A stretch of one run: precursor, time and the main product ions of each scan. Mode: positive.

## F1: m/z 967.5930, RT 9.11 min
313.2735 = 100

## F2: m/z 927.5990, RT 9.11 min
227.1270 = 4
255.1717 = 5
273.1854 = 30
274.1881 = 6
313.2755 = 33
314.2757 = 7
347.2219 = 56
348.2253 = 9
585.4518 = 100
586.4545 = 47
587.4625 = 19
603.4633 = 78
604.4678 = 36
605.4740 = 9

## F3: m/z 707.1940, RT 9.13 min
184.0741 = 100
429.3695 = 11
447.3806 = 10
481.3531 = 26
510.4320 = 7
528.4250 = 75
529.4322 = 28
537.3862 = 12
546.4412 = 35
547.4333 = 10
611.4203 = 7
705.5068 = 20

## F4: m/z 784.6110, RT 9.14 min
184.0742 = 100
185.0775 = 6
347.2207 = 5
607.4350 = 9
752.5116 = 3
770.5195 = 5

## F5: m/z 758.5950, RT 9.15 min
184.0738 = 100
185.0771 = 6

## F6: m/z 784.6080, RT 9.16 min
184.0740 = 100
185.0763 = 6
273.1827 = 3
347.2217 = 4
607.4355 = 8
752.5195 = 6
770.5276 = 8

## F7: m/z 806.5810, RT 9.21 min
184.0744 = 100
185.0766 = 6
770.5381 = 3
788.5424 = 6
790.5580 = 7

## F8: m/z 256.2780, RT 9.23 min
69.0707 = 21
71.0861 = 27
74.0606 = 38
88.0768 = 100
102.0920 = 81
136.9316 = 42
139.1145 = 41

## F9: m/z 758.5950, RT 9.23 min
184.0743 = 100
185.0773 = 6

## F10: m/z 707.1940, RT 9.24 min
184.0725 = 100
526.4473 = 27

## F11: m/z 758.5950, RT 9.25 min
184.0741 = 100
185.0771 = 6

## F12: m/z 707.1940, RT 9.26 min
184.0727 = 100
526.4430 = 64
544.4560 = 67
611.3932 = 50

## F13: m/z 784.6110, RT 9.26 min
184.0742 = 100
185.0770 = 7
768.5164 = 12
769.5203 = 6
770.5251 = 5

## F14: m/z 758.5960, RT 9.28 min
184.0744 = 100
185.0769 = 6

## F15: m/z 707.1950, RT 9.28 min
184.0744 = 100
526.4464 = 73
527.4495 = 46
544.4573 = 83
545.4652 = 42
611.3979 = 21

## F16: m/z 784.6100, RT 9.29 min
184.0744 = 100
185.0766 = 5
768.5181 = 6

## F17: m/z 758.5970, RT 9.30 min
184.0743 = 100
185.0771 = 6

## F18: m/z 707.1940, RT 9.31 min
184.0739 = 100
517.2261 = 73

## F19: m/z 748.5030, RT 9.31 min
184.0742 = 14
277.1824 = 7
313.2758 = 7
523.3592 = 100
524.3632 = 26
550.4809 = 12
568.4955 = 45
569.4963 = 17
579.2767 = 11
589.4475 = 40
590.4539 = 16
607.4582 = 27
608.4517 = 7
730.4740 = 14

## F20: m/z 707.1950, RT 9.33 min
184.0743 = 100
517.2214 = 70

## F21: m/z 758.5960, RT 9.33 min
184.0742 = 100
185.0768 = 7

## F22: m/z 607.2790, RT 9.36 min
259.2044 = 22
313.2727 = 38
333.2412 = 29
335.2587 = 43
351.2522 = 22
355.0705 = 100
408.3315 = 17
426.3482 = 31
547.2238 = 28
547.2457 = 16
588.4678 = 16
589.4760 = 46
590.4840 = 16
593.4514 = 27

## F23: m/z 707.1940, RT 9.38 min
184.0732 = 100

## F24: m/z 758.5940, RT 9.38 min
184.0741 = 100
185.0779 = 6

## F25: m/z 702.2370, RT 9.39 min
223.0636 = 31
281.0516 = 20
297.0822 = 26
341.0181 = 23
355.0703 = 82
356.0711 = 27
371.1014 = 100
372.1020 = 37
373.1003 = 25
429.0890 = 63
430.0899 = 25
431.0882 = 16
445.1192 = 40
446.1205 = 16

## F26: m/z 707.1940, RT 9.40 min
184.0740 = 100

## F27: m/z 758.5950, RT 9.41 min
184.0742 = 100
185.0771 = 7

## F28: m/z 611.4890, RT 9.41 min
161.1320 = 24
173.1348 = 19
241.1963 = 26
259.2052 = 80
261.2202 = 23
333.2432 = 78
335.2582 = 100
355.0696 = 20
356.0710 = 27
357.0688 = 19
519.4202 = 37
537.4285 = 22
593.4539 = 92
594.4563 = 39

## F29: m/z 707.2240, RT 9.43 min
184.0735 = 100

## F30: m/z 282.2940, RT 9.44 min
69.0706 = 25
81.0698 = 24
83.0859 = 48
95.0860 = 26
97.1016 = 55
100.0759 = 26
109.1020 = 27
111.1175 = 46
114.0929 = 32
121.1018 = 30
135.1176 = 43
149.1332 = 27
247.2420 = 100
265.2531 = 88

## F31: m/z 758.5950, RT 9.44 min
184.0741 = 100
185.0762 = 7

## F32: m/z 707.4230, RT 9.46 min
171.1016 = 71
184.0724 = 100
227.1271 = 38
313.2737 = 44
453.1407 = 38

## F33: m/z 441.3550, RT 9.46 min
73.0472 = 9
83.0859 = 20
147.0651 = 10
207.1735 = 43
275.1639 = 19
285.1854 = 37
287.2000 = 8
301.1795 = 46
302.1846 = 10
303.1953 = 11
315.2321 = 15
341.0182 = 100
423.3273 = 14
429.0902 = 16

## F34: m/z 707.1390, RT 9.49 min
125.0988 = 36
171.1025 = 100
184.0741 = 85
227.1263 = 55
245.1333 = 34
313.2732 = 61
453.1435 = 84
580.3589 = 30
691.3698 = 63
705.4967 = 40

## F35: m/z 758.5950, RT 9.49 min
184.0741 = 100
185.0768 = 6

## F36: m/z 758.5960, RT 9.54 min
184.0740 = 100
185.0767 = 5

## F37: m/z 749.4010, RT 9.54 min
511.1449 = 6
523.3604 = 100
524.3649 = 34
525.3694 = 7
579.2792 = 11
580.2859 = 4
731.3632 = 8
732.3633 = 4

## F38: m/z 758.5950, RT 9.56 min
184.0740 = 100
185.0765 = 6

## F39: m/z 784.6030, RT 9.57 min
184.0741 = 100
185.0769 = 6

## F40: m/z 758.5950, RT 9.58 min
184.0742 = 100
185.0769 = 6

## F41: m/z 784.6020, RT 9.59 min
184.0740 = 100
185.0766 = 6

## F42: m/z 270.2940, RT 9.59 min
57.0689 = 4
71.0865 = 11
158.1544 = 100
159.1584 = 11

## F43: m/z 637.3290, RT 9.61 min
525.1799 = 11
526.1860 = 4
581.2434 = 100
582.2455 = 33
583.2459 = 6
619.2535 = 4

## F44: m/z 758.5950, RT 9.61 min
184.0742 = 100
185.0774 = 5

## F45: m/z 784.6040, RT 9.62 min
184.0741 = 100
185.0769 = 5
768.5150 = 3

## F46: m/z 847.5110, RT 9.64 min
184.0741 = 100

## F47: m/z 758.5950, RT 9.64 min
184.0740 = 100
185.0774 = 6

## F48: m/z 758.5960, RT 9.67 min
184.0741 = 100
185.0770 = 6

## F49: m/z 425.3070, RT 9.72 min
83.0849 = 9
301.1415 = 21
315.1212 = 23
317.1322 = 7
365.1936 = 18
385.1780 = 100
386.1829 = 23
387.1791 = 6

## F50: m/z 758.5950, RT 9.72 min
184.0742 = 100
185.0775 = 6

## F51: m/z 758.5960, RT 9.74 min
184.0741 = 100
185.0767 = 7

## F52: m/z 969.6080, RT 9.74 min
968.5624 = 2
969.4849 = 1
969.5747 = 100
969.6678 = 3

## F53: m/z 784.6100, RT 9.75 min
184.0741 = 100
185.0778 = 6
770.5296 = 4

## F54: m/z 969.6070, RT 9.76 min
968.5606 = 2
969.4833 = 1
969.5742 = 100
969.6677 = 3

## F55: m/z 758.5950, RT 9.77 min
184.0741 = 100
185.0773 = 6

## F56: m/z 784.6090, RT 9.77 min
184.0742 = 100
185.0769 = 6

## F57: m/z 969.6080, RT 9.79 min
968.5594 = 2
969.4831 = 1
969.5745 = 100
969.6661 = 3

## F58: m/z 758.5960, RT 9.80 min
184.0741 = 100
185.0771 = 6

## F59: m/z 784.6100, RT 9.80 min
184.0741 = 100
185.0768 = 6
770.5304 = 3

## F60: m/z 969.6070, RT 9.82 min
593.2757 = 100

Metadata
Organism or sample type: Camellia sinensis
Study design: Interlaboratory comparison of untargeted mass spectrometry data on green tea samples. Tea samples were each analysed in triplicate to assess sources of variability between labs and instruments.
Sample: material: green tea
Dataset: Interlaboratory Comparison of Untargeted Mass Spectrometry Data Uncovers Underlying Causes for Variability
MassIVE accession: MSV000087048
